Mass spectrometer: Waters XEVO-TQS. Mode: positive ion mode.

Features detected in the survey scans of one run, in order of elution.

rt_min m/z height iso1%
4.38 115.925 3.0e6 -
4.38 173.146 3.0e6 -
4.39 123.862 3.9e6 -
4.39 115.861 3.7e6 -
4.39 282.595 3.5e6 -
4.39 104.084 3.1e6 -
4.39 283.235 2.6e6 -
4.39 149.592 2.5e6 -
4.41 283.043 3.9e6 -
4.41 130.070 3.2e6 -
4.41 226.910 2.6e6 -
4.43 283.171 3.9e6 -
4.43 282.723 3.8e6 -
4.43 164.249 3.8e6 -
4.43 87.891 3.1e6 -
4.44 282.659 4.0e6 -
4.44 159.961 2.7e6 -
4.44 140.375 2.4e6 -
4.48 110.485 3.8e6 -
4.48 119.318 3.2e6 -
4.48 226.846 2.7e6 -
4.48 219.102 2.5e6 -
4.48 87.379 2.2e6 -
4.51 116.053 3.5e6 -
4.51 97.684 3.2e6 -
4.51 149.784 2.9e6 -
4.51 95.380 2.8e6 -
4.51 218.654 2.6e6 -
4.51 142.487 2.4e6 -
4.53 300.452 3.9e6 -
4.53 160.409 3.3e6 -
4.54 134.039 3.4e6 -
4.54 133.911 3.0e6 -
4.54 87.635 2.9e6 -
4.54 127.574 2.5e6 -
4.56 191.323 3.9e6 -
4.56 96.468 3.8e6 -
4.56 218.910 3.0e6 -
4.56 118.742 2.7e6 -
4.58 115.797 3.3e6 -
